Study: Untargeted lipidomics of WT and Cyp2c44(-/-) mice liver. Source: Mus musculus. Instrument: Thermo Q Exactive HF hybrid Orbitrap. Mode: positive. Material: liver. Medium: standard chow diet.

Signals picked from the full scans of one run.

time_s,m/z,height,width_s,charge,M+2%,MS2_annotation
542,802.6331,6.3e7,4,1,14,PC 37:1; C45H88NO8P [M+H]+
542,772.5864,6.0e7,5,1,14,
542,566.5506,4.1e7,4,1,-,Cer 36:1;O2; C36H71NO3 [M+H]+
542,780.5913,2.2e7,7,1,-,
542,890.6646,1.8e7,4,1,-,PC 44:6; C52H92NO8P [M+H]+
542,592.5661,1.6e7,4,1,-,
543,831.6960,3.7e7,4,1,15,
543,776.6172,2.2e7,4,1,13,PC 35:0; C43H86NO8P [M+H]+
543,828.6485,1.7e7,6,1,14,C47H91NO8P+
543,605.5842,1.1e7,3,-,-,
544,824.6541,2.6e7,4,1,-,PC O-40:4; C48H90NO7P [M+H]+
544,598.5404,2.0e7,4,1,9,DG 33:1; C36H68O5 [M+NH4]+
544,758.5710,1.7e7,11,1,-,PC 34:2; C42H80NO8P [M+H]+
544,806.6067,1.6e7,5,1,-,
544,714.6046,1.4e7,5,1,12,
545,799.6701,3.2e8,5,1,14,SM 41:2;O2; C46H91N2O6P [M+H]+
545,624.5570,5.3e7,5,1,9,DG 35:2; C38H70O5 [M+NH4]+
545,805.6801,4.0e7,4,1,13,
545,650.5727,1.7e7,5,1,10,DG 37:3; C40H72O5 [M+NH4]+
545,826.6664,1.2e7,4,1,-,
545,541.4607,1.2e8,6,1,8,C36H61O3+
545,523.4501,5.6e7,7,1,8,C36H59O2+
545,748.6230,5.6e7,4,1,14,PC O-34:0; C42H86NO7P [M+H]+
545,558.4879,4.9e7,5,1,7,C36H64NO3+
545,267.2105,1.0e7,10,1,-,C20H27+
546,773.6546,5.5e8,3,1,12,SM 39:1;O2; C44H89N2O6P [M+H]+
547,866.6644,2.7e7,4,1,-,
547,730.5756,1.0e7,4,1,-,C41H81NO7P+
548,662.5725,7.4e8,3,1,12,DG 38:4; C41H72O5 [M+NH4]+
548,816.6488,1.5e8,4,1,15,PC 38:1; C46H90NO8P [M+H]+
548,904.7609,2.2e7,5,1,21,
548,341.3047,1.5e7,3,1,-,
548,645.5454,1.1e7,4,1,11,C41H73O5+
549,790.6333,5.4e7,4,1,14,
549,842.6641,3.1e7,6,1,17,
549,603.5339,1.9e7,4,1,9,C39H72O5 [M+H-H2O]+
549,1259.1057,1.4e7,4,1,33,C78H148NO10+
550,638.5724,6.0e8,4,1,10,
550,612.5569,5.2e8,4,1,9,DG 34:1; C37H70O5 [M+NH4]+
550,339.2889,4.3e7,4,1,-,C21H39O3+
550,1233.0918,2.3e7,4,1,32,
550,577.5181,2.1e7,4,1,8,C37H69O4+
550,1207.0774,2.0e7,4,1,37,
550,313.2732,1.8e7,4,1,-,
550,569.4928,1.6e7,4,1,7,
551,813.6854,1.3e9,5,1,15,SM 42:2;O2; C47H93N2O6P [M+H]+
551,586.5402,1.9e7,5,1,7,DG 32:0; C35H68O5 [M+NH4]+
553,787.6701,1.6e9,5,1,14,
553,1574.3265,4.4e7,5,1,52,
554,646.6136,4.0e7,5,1,12,Cer 42:3;O2; C42H79NO3 [M+H]+
555,620.5982,1.1e8,4,1,10,
555,594.5818,6.1e7,4,1,9,
555,784.6683,2.3e7,3,1,15,HexCer 40:1;O2; C46H89NO8 [M+H]+
555,602.5866,1.3e7,3,1,11,C40H76NO2+
556,833.7112,4.2e7,3,1,14,
556,827.7008,2.9e7,3,1,-,
556,626.5723,1.6e7,3,1,11,DG 35:1; C38H72O5 [M+NH4]+
556,652.5882,1.2e7,5,1,11,DG 37:2; C40H74O5 [M+NH4]+
557,776.6545,1.1e7,4,1,12,PC O-36:0; C44H90NO7P [M+H]+
558,801.6857,1.1e9,5,1,14,
559,844.6799,1.9e7,4,1,12,PC 40:1; C48H94NO8P [M+H]+
559,744.5937,2.9e8,4,1,16,
559,634.6140,7.6e7,4,1,11,C41H79NO3 [M+H]+
559,727.5672,3.0e7,3,1,17,
560,269.2262,1.0e8,3,1,2,
560,608.5974,8.2e7,4,1,11,
560,666.6039,8.1e7,4,1,10,
560,904.7612,3.7e7,4,1,-,
560,906.7755,3.5e7,4,1,19,
560,888.7664,2.9e7,4,1,-,
560,870.6951,1.6e7,3,1,14,PC 42:2; C50H96NO8P [M+H]+
560,694.5986,1.5e7,3,1,18,
560,569.4926,1.4e7,3,1,7,
560,930.7765,1.3e7,5,1,-,
560,914.7825,1.3e7,4,1,-,
560,936.7654,1.2e7,6,-,-,
560,690.6040,1.2e7,4,1,-,DG 40:4; C43H76O5 [M+NH4]+
560,818.6644,1.2e7,4,1,-,PC 38:0; C46H92NO8P [M+H]+
560,590.5867,1.1e7,3,1,-,C39H76NO2+
560,932.7916,1.0e7,5,1,19,
560,798.6842,1.0e7,4,1,-,HexCer 41:1;O2; C47H91NO8 [M+H]+
561,640.5883,1.0e8,4,1,10,DG 36:1; C39H74O5 [M+NH4]+
561,692.6195,1.6e7,3,1,-,
561,841.7169,1.4e7,4,1,18,SM 44:2;O2; C49H97N2O6P [M+H]+
562,614.5723,1.2e7,5,1,10,DG 34:0; C37H72O5 [M+NH4]+
563,815.7013,1.4e9,5,1,15,
563,203.9212,1.1e7,5,2,-,
565,648.6294,4.4e8,5,1,11,
565,630.6183,4.6e7,5,1,11,C42H80NO2+
565,1296.2476,1.3e7,3,1,49,C84H163N2O6+
565,812.7012,1.3e7,5,-,-,HexCer 42:1;O2; C48H93NO8 [M+H]+
566,1270.2325,3.1e7,4,1,44,
567,622.6142,6.7e8,4,1,10,
567,604.6026,8.8e7,4,1,10,C40H78NO2+
567,1244.2172,4.0e7,3,1,43,C80H159N2O6+
567,582.5820,2.1e7,4,1,10,
567,886.7513,1.9e7,7,1,-,
567,829.7169,5.6e7,6,1,15,
567,1464.9875,1.4e7,4,1,-,
567,912.7665,1.1e7,8,1,-,
568,1515.0034,1.5e7,4,1,57,
569,722.6308,1.7e7,4,1,13,TG 41:2; C44H80O6 [M+NH4]+
569,990.7553,1.5e7,4,1,-,C65H96O6 [M+NH4]+
569,916.7972,1.3e7,5,1,23,
569,938.7806,1.2e7,6,1,44,
569,662.6454,1.0e7,4,1,11,Cer 43:2;O2; C43H83NO3 [M+H]+
570,890.7822,3.9e7,5,1,22,
570,940.7394,3.7e7,4,1,22,TG 58:12; C61H94O6 [M+NH4]+
570,625.6331,1.1e7,2,-,-,
570,636.6297,2.7e8,3,1,11,
570,618.6191,4.0e7,3,1,9,
570,1440.9875,1.5e7,3,1,41,
570,694.6355,1.2e7,3,1,9,DG 40:2; C43H80O5 [M+NH4]+
570,1272.2486,1.1e7,3,1,41,
571,1467.0030,8.1e7,5,1,-,
571,668.6198,1.9e7,4,1,11,C41H82NO5+
571,599.5033,1.4e7,5,1,-,
573,269.2260,2.3e9,5,1,2,
573,525.4657,1.6e7,5,1,10,
573,213.1635,1.5e7,5,1,-,C16H21+
573,201.1634,1.1e7,5,1,42,
574,812.6564,6.0e8,5,1,18,
574,1066.9519,3.0e7,5,1,28,
575,795.6301,3.8e7,5,1,18,
575,888.7666,3.2e7,4,1,-,C55H102NO7+
575,966.7552,2.5e7,7,1,-,TG 60:13; C63H96O6 [M+NH4]+
576,650.6453,3.4e8,5,1,12,Cer 42:1;O2; C42H83NO3 [M+H]+
576,992.7704,1.3e8,4,1,-,TG 62:14; C65H98O6 [M+NH4]+
576,916.7409,4.7e7,6,1,-,
576,632.6345,4.6e7,5,1,11,C42H82NO2+
576,890.7248,1.8e7,6,1,-,
576,1300.2795,1.6e7,4,1,46,C84H167N2O6+
576,864.7095,1.5e7,7,1,-,
576,663.5717,1.2e7,4,1,11,
576,838.6933,1.0e7,5,1,-,
576,788.6773,9.9e6,9,1,-,C49H90NO6+
577,942.7550,1.6e8,5,1,-,TG 58:11; C61H96O6 [M+NH4]+
579,1469.0185,6.8e7,6,1,45,
579,1495.0332,1.6e7,6,1,45,
579,664.6607,1.6e7,6,1,12,Cer 43:1;O2; C43H85NO3 [M+H]+
580,814.6940,1.1e7,7,-,-,
581,866.7249,5.8e7,9,1,-,TG 52:7; C55H92O6 [M+NH4]+
581,523.4500,1.9e7,14,1,8,C36H59O2+
581,1020.8010,1.1e7,4,1,-,
582,918.7562,4.1e8,7,1,-,TG 56:9; C59H96O6 [M+NH4]+
582,892.7409,1.6e8,7,1,-,TG 54:8; C57H94O6 [M+NH4]+
582,890.7826,3.5e7,4,1,-,
582,840.7090,2.6e7,10,1,-,TG 50:6; C53H90O6 [M+NH4]+
582,764.6772,2.2e7,5,1,13,
582,916.7970,1.4e7,6,1,-,
583,944.7702,5.8e8,5,1,-,TG 58:10; C61H98O6 [M+NH4]+
583,994.7842,7.1e7,11,1,-,TG 62:13; C65H100O6 [M+NH4]+
583,816.7087,6.2e7,8,1,-,
584,269.2261,4.2e8,5,1,2,
584,968.7701,1.8e8,7,1,-,TG 60:12; C63H98O6 [M+NH4]+
584,842.7247,7.7e7,8,1,-,TG 50:5; C53H92O6 [M+NH4]+
584,790.6932,4.2e7,6,1,-,TG 46:3; C49H88O6 [M+NH4]+
584,886.7518,1.1e7,5,1,-,
585,1472.0367,1.8e7,6,1,18,
586,996.7990,4.7e7,6,1,-,
586,868.7405,2.3e8,7,1,-,
586,970.7842,1.9e8,5,1,-,
586,906.7560,5.0e7,4,1,-,TG 55:8; C58H96O6 [M+NH4]+
586,932.7709,2.6e7,5,1,-,TG 57:9; C60H98O6 [M+NH4]+
586,541.4605,2.3e7,13,1,8,C36H61O3+
586,882.7576,2.1e7,5,1,-,TG 53:6; C56H96O6 [M+NH4]+
586,856.7409,2.0e7,5,1,-,TG 51:5; C54H94O6 [M+NH4]+
586,830.7245,1.8e7,5,1,18,TG 49:4; C52H92O6 [M+NH4]+
587,894.7559,5.1e8,9,1,-,TG 54:7; C57H96O6 [M+NH4]+
587,892.7971,1.1e7,5,1,-,
589,946.7848,3.9e8,6,1,-,
589,844.7403,1.8e8,5,1,-,
589,818.7244,7.3e7,6,1,-,
589,792.7089,2.7e7,5,1,18,
590,920.7714,1.0e9,7,1,-,
592,870.7562,5.0e8,7,1,-,TG 52:5; C55H96O6 [M+NH4]+
593,998.8168,1.3e7,5,1,37,TG 62:11; C65H104O6 [M+NH4]+
594,922.7843,7.0e8,6,1,-,
594,948.7986,1.5e8,12,1,-,
594,858.7563,7.4e7,4,1,19,TG 51:4; C54H96O6 [M+NH4]+
594,884.7718,4.6e7,4,1,19,
594,908.7714,2.8e7,7,1,-,TG 55:7; C58H98O6 [M+NH4]+
594,832.7399,2.2e7,4,1,-,
595,896.7717,9.0e8,5,1,-,
595,974.8148,3.7e7,6,1,-,C63H108NO6+
595,973.8048,3.5e7,5,-,-,
595,934.7865,2.5e7,5,1,-,TG 57:8; C60H100O6 [M+NH4]+
596,898.7855,6.8e8,9,1,-,TG 54:5; C57H100O6 [M+NH4]+
596,846.7565,3.1e8,6,1,-,
597,872.7719,1.3e9,6,1,-,
597,218.1887,9.9e6,6,-,-,
598,820.7401,5.1e7,7,1,-,TG 48:2; C51H94O6 [M+NH4]+
599,910.7850,1.2e7,11,1,-,
600,924.8011,5.2e8,4,1,25,
600,860.7724,1.5e8,4,1,19,TG 51:3; C54H98O6 [M+NH4]+
600,950.8155,1.3e8,4,1,23,TG 58:7; C61H104O6 [M+NH4]+
600,886.7871,1.0e8,4,1,20,TG 53:4; C56H100O6 [M+NH4]+
600,912.8013,1.5e7,5,1,26,TG 55:5; C58H102O6 [M+NH4]+
601,834.7562,4.1e7,4,1,-,C52H100NO6+
601,976.8320,2.1e7,5,1,-,
